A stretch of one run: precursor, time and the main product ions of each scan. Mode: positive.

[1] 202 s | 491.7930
89.060 = 100% / 133.085 = 63% / 166.088 = 18% / 177.111 = 45% / 188.101 = 22% / 210.118 = 28% / 221.141 = 15% / 222.142 = 7%
232.131 = 12% / 254.140 = 12% / 295.693 = 14% / 461.269 = 8% / 472.288 = 19% / 472.785 = 9% / 483.280 = 33% / 483.780 = 39%
490.246 = 11% / 491.792 = 17%

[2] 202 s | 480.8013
80.053 = 10% / 89.059 = 100% / 90.064 = 6% / 131.065 = 6% / 133.086 = 76% / 134.093 = 10% / 144.075 = 26% / 155.102 = 12%
166.091 = 18% / 177.112 = 68% / 188.103 = 29% / 199.126 = 20% / 210.117 = 12% / 221.138 = 18% / 243.148 = 12% / 265.169 = 12%
472.297 = 10% / 479.249 = 29%

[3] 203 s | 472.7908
87.042 = 8% / 89.060 = 89% / 90.060 = 7% / 102.067 = 19% / 103.037 = 5% / 117.091 = 6% / 124.081 = 18% / 133.086 = 100%
134.087 = 8% / 146.094 = 11% / 155.099 = 28% / 175.096 = 9% / 177.112 = 63% / 178.113 = 5% / 199.127 = 20% / 221.139 = 24%
243.153 = 5% / 265.163 = 6%

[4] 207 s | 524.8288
89.059 = 96% / 124.080 = 11% / 133.085 = 100% / 134.090 = 6% / 144.077 = 19% / 166.089 = 22% / 175.095 = 8% / 177.111 = 46%
188.103 = 19% / 199.125 = 17% / 210.117 = 30% / 221.138 = 29% / 232.129 = 14% / 243.151 = 14% / 254.143 = 7% / 516.328 = 10%
516.819 = 9% / 523.270 = 26%

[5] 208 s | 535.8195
87.043 = 19% / 89.058 = 70% / 102.068 = 16% / 133.085 = 100% / 166.092 = 39% / 177.112 = 74% / 188.102 = 41% / 210.115 = 35%
221.141 = 15% / 232.131 = 23% / 254.143 = 16% / 276.156 = 25% / 524.827 = 22% / 525.326 = 24% / 527.306 = 73% / 527.801 = 66%
528.308 = 14% / 535.812 = 74%

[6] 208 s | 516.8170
80.054 = 9% / 87.042 = 10% / 89.060 = 100% / 102.067 = 23% / 133.085 = 95% / 134.093 = 8% / 146.094 = 7% / 155.100 = 42%
164.106 = 7% / 177.113 = 85% / 193.048 = 8% / 199.124 = 37% / 201.117 = 6% / 221.144 = 14% / 243.152 = 18% / 265.163 = 9%
283.179 = 6% / 327.203 = 9%

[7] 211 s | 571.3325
89.059 = 94% / 117.092 = 10% / 133.086 = 100% / 134.089 = 9% / 144.077 = 18% / 166.089 = 32% / 177.112 = 64% / 188.103 = 40%
199.124 = 9% / 210.118 = 26% / 221.139 = 30% / 232.130 = 16% / 243.151 = 15% / 254.143 = 23% / 568.300 = 12% / 568.852 = 9%
569.350 = 13% / 571.335 = 14%

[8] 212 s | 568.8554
80.052 = 11% / 89.060 = 100% / 133.085 = 70% / 144.077 = 25% / 155.097 = 12% / 166.090 = 22% / 175.108 = 9% / 177.111 = 54%
188.104 = 12% / 199.126 = 10% / 221.137 = 19% / 232.129 = 14% / 243.152 = 26% / 254.145 = 24% / 276.156 = 9% / 309.195 = 12%
560.845 = 11% / 567.304 = 36%

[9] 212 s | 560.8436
80.054 = 25% / 87.042 = 9% / 89.059 = 100% / 90.064 = 8% / 102.066 = 11% / 111.072 = 8% / 117.090 = 7% / 124.081 = 18%
133.085 = 84% / 134.086 = 9% / 146.093 = 9% / 155.101 = 25% / 177.112 = 75% / 199.125 = 22% / 221.140 = 43% / 239.148 = 6%
243.153 = 35% / 276.160 = 6%

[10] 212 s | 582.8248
89.058 = 18% / 133.085 = 33% / 155.101 = 6% / 166.089 = 7% / 177.111 = 20% / 188.102 = 6% / 232.129 = 7% / 233.067 = 6%
254.140 = 7% / 309.189 = 7% / 571.339 = 15% / 571.841 = 10% / 579.315 = 7% / 579.844 = 23% / 580.345 = 9% / 580.848 = 15%
581.321 = 7% / 582.825 = 100%

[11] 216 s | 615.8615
87.043 = 15% / 89.059 = 78% / 90.063 = 10% / 102.068 = 16% / 124.079 = 11% / 133.084 = 100% / 144.076 = 10% / 166.092 = 16%
177.112 = 55% / 178.111 = 10% / 188.104 = 34% / 199.124 = 9% / 210.115 = 18% / 221.142 = 25% / 245.939 = 12% / 265.165 = 18%
276.156 = 10% / 615.869 = 17%

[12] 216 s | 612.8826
89.060 = 86% / 90.062 = 10% / 117.092 = 10% / 124.081 = 10% / 133.085 = 100% / 144.075 = 12% / 166.087 = 20% / 177.111 = 51%
178.118 = 21% / 188.103 = 28% / 199.123 = 14% / 210.113 = 23% / 221.137 = 14% / 232.130 = 23% / 254.141 = 14% / 276.154 = 18%
309.185 = 10% / 611.329 = 23%

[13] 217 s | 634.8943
87.045 = 8% / 89.059 = 100% / 133.086 = 72% / 144.077 = 14% / 166.089 = 12% / 177.112 = 42% / 188.105 = 11% / 199.126 = 9%
221.134 = 12% / 232.129 = 20% / 243.151 = 8% / 254.142 = 14% / 265.165 = 10% / 276.151 = 10% / 283.173 = 7% / 631.875 = 6%
633.347 = 13% / 634.893 = 9%

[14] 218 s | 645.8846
89.059 = 93% / 133.085 = 75% / 155.097 = 15% / 177.111 = 58% / 178.115 = 13% / 199.125 = 13% / 210.118 = 11% / 221.136 = 25%
243.151 = 20% / 298.171 = 12% / 634.900 = 17% / 635.392 = 24% / 637.373 = 43% / 637.874 = 26% / 643.406 = 25% / 644.016 = 13%
644.380 = 10% / 645.889 = 100%

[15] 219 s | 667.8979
89.059 = 40% / 102.067 = 8% / 133.085 = 42% / 166.090 = 9% / 177.111 = 15% / 221.137 = 6% / 243.125 = 6% / 276.160 = 8%
525.283 = 6% / 618.067 = 6% / 656.904 = 8% / 657.403 = 16% / 659.387 = 19% / 659.892 = 22% / 660.381 = 9% / 665.416 = 27%
665.924 = 11% / 667.900 = 100%

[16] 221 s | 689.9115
87.042 = 13% / 89.060 = 35% / 133.085 = 50% / 166.092 = 18% / 177.110 = 25% / 221.139 = 17% / 276.161 = 10% / 298.165 = 9%
678.919 = 31% / 679.427 = 11% / 679.915 = 8% / 681.404 = 20% / 681.904 = 26% / 686.382 = 8% / 687.284 = 8% / 687.439 = 40%
687.937 = 22% / 689.909 = 100%

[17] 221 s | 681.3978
89.058 = 43% / 117.090 = 15% / 124.083 = 7% / 131.069 = 13% / 133.086 = 100% / 144.076 = 8% / 166.090 = 17% / 177.112 = 24%
199.127 = 9% / 210.118 = 12% / 221.142 = 14% / 232.131 = 10% / 239.147 = 7% / 677.859 = 17% / 678.875 = 7% / 678.922 = 15%
679.432 = 12% / 681.399 = 21%

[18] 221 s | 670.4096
80.053 = 12% / 89.060 = 75% / 102.067 = 12% / 117.089 = 11% / 133.085 = 96% / 146.093 = 22% / 155.098 = 23% / 161.115 = 11%
177.110 = 100% / 178.115 = 10% / 199.125 = 36% / 221.137 = 24% / 243.150 = 30% / 265.163 = 11% / 309.190 = 16% / 660.390 = 10%
667.883 = 16% / 668.907 = 25%

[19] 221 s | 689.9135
89.059 = 53% / 124.081 = 16% / 131.070 = 13% / 133.085 = 100% / 155.093 = 11% / 177.112 = 33% / 178.111 = 12% / 221.135 = 19%
239.116 = 17% / 265.163 = 38% / 309.195 = 12% / 474.273 = 12% / 678.924 = 20% / 681.391 = 24% / 682.905 = 12% / 687.442 = 17%
687.936 = 30% / 689.910 = 59%

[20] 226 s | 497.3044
87.043 = 14% / 89.059 = 100% / 102.067 = 17% / 124.079 = 26% / 133.085 = 94% / 144.078 = 17% / 146.093 = 13% / 155.100 = 33%
166.091 = 51% / 177.115 = 47% / 199.127 = 25% / 210.119 = 18% / 215.127 = 84% / 221.137 = 34% / 232.130 = 15% / 259.152 = 22%
303.183 = 15% / 479.285 = 28%

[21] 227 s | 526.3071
89.058 = 73% / 102.067 = 20% / 133.084 = 100% / 144.079 = 50% / 146.095 = 34% / 175.099 = 12% / 177.110 = 41% / 178.115 = 14%
186.118 = 13% / 188.099 = 16% / 215.133 = 19% / 221.140 = 29% / 232.130 = 13% / 233.075 = 12% / 243.149 = 23% / 251.077 = 18%
279.821 = 18% / 280.154 = 17%

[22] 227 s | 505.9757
80.054 = 15% / 87.043 = 11% / 89.058 = 100% / 102.067 = 54% / 111.071 = 14% / 117.092 = 9% / 124.081 = 29% / 133.086 = 91%
146.093 = 15% / 155.098 = 34% / 166.089 = 9% / 177.112 = 76% / 199.127 = 13% / 221.144 = 18% / 265.166 = 17% / 309.185 = 7%
354.218 = 6% / 503.274 = 16%

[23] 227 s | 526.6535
80.054 = 10% / 89.059 = 100% / 102.068 = 20% / 124.081 = 17% / 131.070 = 19% / 133.085 = 92% / 144.078 = 23% / 146.098 = 10%
155.099 = 10% / 166.088 = 11% / 168.109 = 11% / 177.113 = 66% / 178.112 = 13% / 188.106 = 12% / 199.127 = 17% / 215.126 = 23%
221.138 = 31% / 265.160 = 11%

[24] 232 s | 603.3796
89.058 = 12% / 107.082 = 6% / 133.084 = 11% / 177.112 = 5% / 215.127 = 100% / 216.131 = 20% / 254.145 = 7% / 259.148 = 16%
303.183 = 18% / 347.212 = 7% / 435.263 = 6% / 567.337 = 14% / 585.350 = 15% / 586.356 = 7% / 592.317 = 5% / 601.339 = 15%
601.667 = 14% / 603.378 = 18%

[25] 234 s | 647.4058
89.061 = 15% / 115.073 = 4% / 133.086 = 26% / 177.119 = 4% / 198.126 = 4% / 215.126 = 100% / 216.133 = 7% / 257.135 = 5%
259.150 = 19% / 303.174 = 7% / 347.178 = 4% / 391.233 = 4% / 463.251 = 6% / 611.357 = 12% / 612.373 = 6% / 629.374 = 15%
630.373 = 8% / 647.400 = 25%

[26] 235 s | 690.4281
89.059 = 6% / 133.087 = 24% / 151.109 = 7% / 177.113 = 6% / 197.119 = 10% / 199.129 = 7% / 215.127 = 100% / 216.128 = 15%
259.151 = 20% / 303.182 = 13% / 347.208 = 7% / 348.216 = 7% / 391.239 = 8% / 567.345 = 6% / 573.365 = 12% / 655.400 = 14%
673.401 = 9% / 690.432 = 88%

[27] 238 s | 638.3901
89.059 = 30% / 102.064 = 17% / 111.081 = 16% / 117.090 = 24% / 133.086 = 98% / 134.090 = 19% / 151.070 = 14% / 155.105 = 25%
161.111 = 14% / 177.111 = 100% / 188.103 = 29% / 190.119 = 14% / 199.131 = 14% / 253.158 = 14% / 439.258 = 16% / 602.032 = 14%
608.236 = 19% / 635.357 = 30%

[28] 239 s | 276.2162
87.043 = 100% / 88.049 = 6% / 132.080 = 4% / 139.117 = 4% / 154.155 = 5% / 164.093 = 6% / 169.121 = 5% / 189.131 = 4%
190.177 = 11% / 191.188 = 6% / 228.199 = 9% / 253.012 = 4% / 257.837 = 5% / 276.219 = 84%

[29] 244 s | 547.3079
89.060 = 53% / 102.068 = 5% / 113.062 = 7% / 117.090 = 6% / 124.079 = 8% / 133.088 = 23% / 134.090 = 6% / 144.079 = 7%
155.099 = 6% / 177.112 = 13% / 185.783 = 5% / 190.127 = 6% / 199.138 = 9% / 221.138 = 9% / 243.147 = 7% / 265.169 = 11%
287.141 = 5% / 547.306 = 100%

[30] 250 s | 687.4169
81.067 = 15% / 105.072 = 8% / 119.083 = 16% / 143.105 = 8% / 183.139 = 9% / 199.128 = 20% / 229.144 = 100% / 233.135 = 10%
254.135 = 9% / 317.193 = 11% / 353.182 = 13% / 353.215 = 10% / 507.237 = 9% / 586.015 = 9% / 602.019 = 8% / 609.322 = 10%
625.375 = 9% / 669.400 = 10%

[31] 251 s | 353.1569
93.069 = 5% / 105.066 = 2% / 107.079 = 2% / 123.116 = 2% / 151.108 = 5% / 152.113 = 2% / 165.090 = 3% / 197.246 = 3%
235.128 = 4% / 239.980 = 2% / 267.122 = 2% / 293.133 = 13% / 294.132 = 4% / 296.865 = 2% / 327.981 = 2% / 335.152 = 3%
351.186 = 2% / 353.159 = 100%

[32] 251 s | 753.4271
109.106 = 5% / 169.097 = 3% / 186.122 = 3% / 259.132 = 4% / 291.128 = 4% / 294.946 = 3% / 303.132 = 3% / 334.105 = 3%
357.029 = 3% / 471.164 = 4% / 550.903 = 4% / 659.192 = 4% / 669.420 = 6% / 682.630 = 4% / 687.673 = 3% / 725.891 = 4%
750.471 = 6% / 753.420 = 100%

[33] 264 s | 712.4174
177.109 = 4% / 187.083 = 4% / 301.128 = 4% / 352.166 = 4% / 367.152 = 4% / 407.160 = 4% / 429.114 = 8% / 482.193 = 4%
504.103 = 4% / 559.264 = 5% / 570.811 = 5% / 592.304 = 4% / 625.195 = 4% / 667.171 = 4% / 709.383 = 4% / 709.439 = 5%
710.348 = 5% / 712.419 = 100%

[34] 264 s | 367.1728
89.061 = 11% / 103.038 = 9% / 117.070 = 8% / 119.084 = 12% / 189.163 = 11% / 207.103 = 13% / 208.873 = 9% / 214.150 = 12%
231.179 = 10% / 249.153 = 12% / 275.095 = 8% / 307.124 = 10% / 307.154 = 20% / 307.663 = 10% / 313.203 = 10% / 332.175 = 8%
365.190 = 17% / 367.176 = 100%

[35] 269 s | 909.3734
130.062 = 7% / 133.098 = 6% / 190.960 = 7% / 210.147 = 6% / 231.090 = 6% / 243.153 = 7% / 386.096 = 23% / 431.137 = 8%
478.229 = 12% / 520.569 = 6% / 527.277 = 7% / 544.266 = 8% / 577.802 = 7% / 851.745 = 7% / 895.991 = 7% / 905.407 = 11%
906.460 = 10% / 909.372 = 100%

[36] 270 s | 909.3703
89.060 = 9% / 133.102 = 11% / 149.024 = 9% / 171.117 = 9% / 237.073 = 9% / 279.097 = 11% / 323.260 = 9% / 359.090 = 10%
430.114 = 11% / 507.276 = 14% / 539.721 = 11% / 613.486 = 12% / 753.242 = 9% / 775.403 = 12% / 877.890 = 12% / 905.460 = 10%
906.412 = 13% / 909.370 = 100%

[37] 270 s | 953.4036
133.090 = 18% / 173.127 = 11% / 188.103 = 11% / 198.030 = 10% / 203.042 = 10% / 217.209 = 10% / 300.312 = 9% / 357.214 = 9%
430.109 = 14% / 430.143 = 11% / 557.267 = 9% / 595.181 = 13% / 655.754 = 12% / 909.364 = 11% / 949.457 = 17% / 951.475 = 12%
951.585 = 12% / 953.398 = 100%

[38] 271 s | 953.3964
155.072 = 6% / 238.076 = 10% / 305.821 = 6% / 429.122 = 9% / 471.898 = 6% / 553.272 = 6% / 563.210 = 9% / 563.369 = 6%
636.527 = 6% / 689.322 = 12% / 715.437 = 6% / 743.292 = 7% / 785.249 = 7% / 811.382 = 7% / 852.362 = 6% / 949.449 = 9%
951.434 = 7% / 953.405 = 100%

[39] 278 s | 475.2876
86.924 = 12% / 89.060 = 7% / 91.050 = 8% / 159.112 = 8% / 189.091 = 8% / 213.061 = 8% / 219.132 = 8% / 341.175 = 7%
371.215 = 8% / 394.235 = 8% / 411.352 = 9% / 431.190 = 10% / 440.289 = 7% / 452.330 = 8% / 469.951 = 7% / 472.339 = 8%
473.253 = 13% / 475.291 = 100%

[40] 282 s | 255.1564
149.141 = 6% / 157.130 = 7% / 169.055 = 5% / 209.194 = 7% / 214.873 = 8% / 218.968 = 5% / 239.148 = 13% / 253.052 = 5%
255.158 = 100%

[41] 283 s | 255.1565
86.096 = 5% / 89.061 = 4% / 97.063 = 7% / 125.093 = 3% / 153.067 = 4% / 155.082 = 3% / 157.976 = 4% / 167.086 = 4%
215.101 = 4% / 231.124 = 3% / 238.975 = 3% / 255.158 = 100%

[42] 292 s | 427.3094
171.138 = 100% / 172.141 = 12% / 409.279 = 17% / 410.282 = 4%

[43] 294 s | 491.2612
145.062 = 2% / 171.119 = 2% / 171.138 = 2% / 185.096 = 2% / 311.737 = 3% / 331.075 = 3% / 338.226 = 4% / 343.210 = 2%
367.079 = 2% / 384.029 = 2% / 395.237 = 7% / 426.115 = 2% / 442.132 = 2% / 445.251 = 2% / 475.184 = 2% / 488.260 = 3%
489.269 = 35% / 491.263 = 100%

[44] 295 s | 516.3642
89.059 = 4% / 133.086 = 4% / 171.138 = 100% / 172.141 = 11% / 497.332 = 17% / 498.335 = 5% / 514.359 = 20%

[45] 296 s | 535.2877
133.088 = 2% / 171.134 = 10% / 291.166 = 2% / 344.723 = 3% / 353.190 = 3% / 363.159 = 3% / 413.131 = 2% / 439.267 = 4%
501.064 = 2% / 532.289 = 5% / 533.293 = 70% / 535.289 = 100%

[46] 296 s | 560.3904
89.060 = 5% / 133.085 = 5% / 171.138 = 100% / 172.141 = 11% / 541.358 = 18% / 542.362 = 4% / 558.385 = 36%

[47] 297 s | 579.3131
89.057 = 4% / 133.084 = 3% / 147.101 = 2% / 155.101 = 2% / 159.156 = 2% / 171.138 = 10% / 172.144 = 2% / 215.125 = 2%
268.147 = 2% / 275.169 = 2% / 295.178 = 2% / 363.162 = 2% / 483.294 = 3% / 501.305 = 2% / 560.988 = 2% / 577.196 = 2%
577.319 = 33% / 579.314 = 100%

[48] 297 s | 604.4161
89.059 = 5% / 133.086 = 6% / 171.138 = 100% / 172.141 = 13% / 585.385 = 14% / 586.388 = 4% / 602.411 = 43%

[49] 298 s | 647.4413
89.059 = 7% / 133.085 = 7% / 171.138 = 100% / 172.141 = 10% / 629.411 = 11% / 630.416 = 4% / 647.441 = 18%

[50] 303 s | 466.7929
89.058 = 13% / 107.087 = 5% / 127.111 = 7% / 131.083 = 4% / 133.091 = 16% / 171.138 = 100% / 172.138 = 8% / 188.104 = 6%
210.122 = 4% / 251.157 = 5% / 254.143 = 4% / 287.155 = 4% / 347.188 = 5% / 391.151 = 5% / 392.157 = 4% / 407.200 = 8%
409.160 = 4% / 458.281 = 4%

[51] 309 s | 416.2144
107.084 = 3% / 119.085 = 100% / 120.089 = 10% / 129.054 = 4% / 135.080 = 15% / 136.086 = 3%

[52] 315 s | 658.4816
115.073 = 9% / 117.091 = 100% / 119.098 = 10% / 133.090 = 8% / 175.133 = 90% / 197.159 = 7% / 233.176 = 37% / 253.221 = 12%
291.216 = 23% / 292.222 = 9% / 293.217 = 7% / 296.237 = 7% / 349.259 = 16% / 407.305 = 8% / 491.276 = 8% / 561.004 = 8%
655.384 = 8% / 656.369 = 13%

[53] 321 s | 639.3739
133.087 = 49% / 177.112 = 26% / 257.191 = 27% / 269.208 = 29% / 313.178 = 64% / 323.255 = 28% / 325.263 = 31% / 327.190 = 42%
328.202 = 25% / 331.193 = 100% / 332.194 = 35% / 345.209 = 63% / 459.237 = 44% / 579.277 = 88% / 581.256 = 38% / 587.432 = 27%
636.363 = 95% / 637.376 = 50%

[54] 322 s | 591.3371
75.040 = 3% / 89.059 = 5% / 137.075 = 3% / 163.147 = 3% / 163.946 = 4% / 171.139 = 5% / 191.116 = 5% / 227.191 = 9%
228.184 = 3% / 265.145 = 4% / 269.207 = 4% / 333.203 = 4% / 335.220 = 4% / 355.203 = 4% / 377.179 = 4% / 528.153 = 3%
588.311 = 3% / 591.337 = 100%

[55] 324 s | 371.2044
95.084 = 1% / 140.920 = 2% / 150.046 = 1% / 193.119 = 2% / 208.192 = 2% / 218.818 = 2% / 233.198 = 2% / 254.898 = 1%
278.005 = 2% / 290.915 = 2% / 303.156 = 2% / 329.086 = 2% / 333.978 = 2% / 335.032 = 2% / 347.201 = 3% / 369.157 = 3%
369.214 = 2% / 371.204 = 100%

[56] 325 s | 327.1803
79.053 = 7% / 85.095 = 6% / 101.060 = 6% / 107.049 = 6% / 109.105 = 9% / 125.097 = 7% / 139.069 = 8% / 149.132 = 8%
171.016 = 17% / 174.994 = 7% / 179.136 = 8% / 189.164 = 7% / 199.039 = 8% / 201.103 = 11% / 207.170 = 9% / 243.217 = 8%
286.971 = 7% / 327.179 = 100%

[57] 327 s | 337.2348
89.059 = 6% / 97.067 = 6% / 125.021 = 6% / 172.139 = 8% / 201.157 = 4% / 207.055 = 4% / 211.905 = 4% / 225.185 = 4%
319.234 = 5% / 320.239 = 4% / 335.218 = 10% / 337.234 = 100%

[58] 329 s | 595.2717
87.046 = 7% / 153.028 = 7% / 155.097 = 8% / 157.084 = 11% / 163.033 = 10% / 171.133 = 8% / 181.112 = 7% / 195.084 = 7%
227.198 = 9% / 415.214 = 19% / 440.303 = 7% / 463.151 = 7% / 475.230 = 37% / 507.269 = 9% / 508.290 = 8% / 535.233 = 13%
535.764 = 7% / 595.277 = 100%

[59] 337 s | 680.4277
89.058 = 2% / 507.274 = 4% / 561.269 = 1% / 621.290 = 2% / 677.481 = 2% / 680.427 = 100%

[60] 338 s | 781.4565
133.085 = 2% / 160.109 = 2% / 171.139 = 3% / 199.170 = 3% / 200.174 = 4% / 215.112 = 2% / 218.124 = 2% / 318.707 = 2%
517.287 = 2% / 723.452 = 6% / 724.472 = 2% / 759.339 = 2% / 777.491 = 4% / 778.504 = 4% / 779.398 = 3% / 779.438 = 3%
779.513 = 6% / 781.456 = 100%

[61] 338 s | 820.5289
87.045 = 16% / 105.072 = 6% / 144.079 = 6% / 146.094 = 6% / 177.115 = 12% / 199.169 = 100% / 200.175 = 13% / 275.198 = 6%
280.810 = 6% / 325.267 = 9% / 333.033 = 8% / 337.220 = 7% / 397.229 = 7% / 481.279 = 6% / 737.498 = 13% / 765.320 = 9%
817.521 = 12% / 820.519 = 55%

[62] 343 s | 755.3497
93.072 = 7% / 121.102 = 7% / 155.086 = 7% / 254.194 = 6% / 453.256 = 10% / 513.276 = 22% / 515.263 = 8% / 573.303 = 13%
575.279 = 9% / 633.321 = 19% / 635.299 = 7% / 693.348 = 23% / 694.355 = 9% / 695.320 = 36% / 696.337 = 8% / 752.353 = 13%
753.366 = 67% / 755.344 = 100%

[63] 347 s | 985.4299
145.097 = 9% / 166.075 = 9% / 210.133 = 11% / 303.205 = 11% / 385.186 = 9% / 657.309 = 11% / 685.324 = 8% / 743.374 = 9%
805.361 = 9% / 861.390 = 9% / 865.396 = 12% / 923.447 = 13% / 925.399 = 23% / 925.464 = 13% / 926.410 = 11% / 981.454 = 11%
983.439 = 62% / 985.424 = 100%

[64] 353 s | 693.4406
89.058 = 3% / 117.069 = 5% / 192.099 = 3% / 213.190 = 4% / 385.184 = 5% / 453.265 = 3% / 457.253 = 4% / 507.267 = 4%
577.309 = 7% / 633.319 = 4% / 634.320 = 3% / 635.346 = 15% / 637.320 = 8% / 689.446 = 5% / 690.372 = 3% / 690.452 = 6%
691.462 = 4% / 693.441 = 100%

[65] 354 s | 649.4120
133.083 = 8% / 145.082 = 4% / 155.098 = 3% / 193.114 = 3% / 213.181 = 3% / 229.198 = 6% / 277.162 = 3% / 309.191 = 3%
337.168 = 3% / 463.253 = 3% / 464.247 = 4% / 529.304 = 5% / 645.878 = 4% / 646.378 = 6% / 646.411 = 8% / 647.352 = 4%
647.424 = 6% / 649.411 = 100%

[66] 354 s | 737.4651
171.117 = 8% / 172.846 = 4% / 199.147 = 5% / 213.187 = 5% / 314.668 = 4% / 361.147 = 4% / 377.208 = 4% / 385.188 = 4%
419.197 = 5% / 439.235 = 5% / 534.722 = 6% / 661.029 = 4% / 733.457 = 14% / 734.475 = 28% / 735.355 = 5% / 735.471 = 15%
735.937 = 6% / 737.466 = 100%

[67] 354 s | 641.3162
89.058 = 9% / 133.084 = 17% / 168.108 = 14% / 213.185 = 100% / 297.242 = 18% / 385.175 = 17% / 399.271 = 12% / 459.294 = 11%
461.202 = 9% / 461.269 = 10% / 465.291 = 11% / 525.293 = 15% / 561.395 = 13% / 562.412 = 15% / 581.295 = 21% / 582.297 = 13%
639.347 = 17% / 641.319 = 47%

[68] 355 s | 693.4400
133.088 = 8% / 137.134 = 5% / 147.117 = 5% / 199.149 = 6% / 253.199 = 5% / 495.305 = 6% / 515.301 = 5% / 517.279 = 5%
552.535 = 5% / 575.329 = 8% / 615.349 = 5% / 633.318 = 7% / 635.330 = 9% / 637.325 = 9% / 638.318 = 5% / 690.439 = 23%
691.466 = 15% / 693.438 = 100%

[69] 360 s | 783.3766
133.089 = 14% / 171.136 = 28% / 239.178 = 14% / 281.227 = 10% / 291.197 = 11% / 603.308 = 15% / 661.349 = 15% / 663.331 = 10%
721.344 = 13% / 721.384 = 22% / 723.363 = 36% / 724.367 = 14% / 779.383 = 14% / 779.516 = 12% / 780.384 = 14% / 780.423 = 17%
781.394 = 73% / 783.375 = 100%

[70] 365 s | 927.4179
121.102 = 5% / 133.103 = 6% / 171.118 = 4% / 196.116 = 5% / 305.226 = 8% / 331.244 = 5% / 425.269 = 6% / 447.249 = 5%
567.291 = 6% / 627.315 = 6% / 807.377 = 8% / 808.380 = 6% / 867.329 = 5% / 867.401 = 18% / 868.390 = 8% / 925.446 = 26%
925.551 = 7% / 927.422 = 100%

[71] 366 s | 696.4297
89.059 = 63% / 133.084 = 38% / 166.088 = 31% / 177.111 = 38% / 227.198 = 35% / 232.132 = 22% / 247.205 = 40% / 255.217 = 22%
291.230 = 25% / 315.234 = 24% / 517.279 = 21% / 552.538 = 19% / 577.301 = 26% / 635.342 = 20% / 637.321 = 64% / 638.316 = 21%
694.792 = 20% / 696.425 = 100%

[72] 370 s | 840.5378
89.059 = 1% / 133.086 = 1% / 227.201 = 3% / 228.203 = 2% / 639.356 = 2% / 836.582 = 2% / 837.504 = 7% / 838.004 = 6%
838.508 = 3% / 840.539 = 100%

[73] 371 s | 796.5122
89.059 = 2% / 133.085 = 2% / 227.200 = 2% / 228.205 = 2% / 595.330 = 3% / 792.558 = 2% / 793.477 = 4% / 793.978 = 4%
794.480 = 2% / 796.512 = 100%

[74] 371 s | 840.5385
227.200 = 3% / 228.203 = 2% / 639.358 = 2% / 836.586 = 2% / 837.501 = 2% / 838.007 = 2% / 840.538 = 100%

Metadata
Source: Homo sapiens
Mass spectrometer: maXis
Study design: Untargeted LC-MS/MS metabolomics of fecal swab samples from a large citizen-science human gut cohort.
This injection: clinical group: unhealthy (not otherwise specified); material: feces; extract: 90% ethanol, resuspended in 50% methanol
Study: AmericanGut3K dataset
Tags: Fecal
Accession: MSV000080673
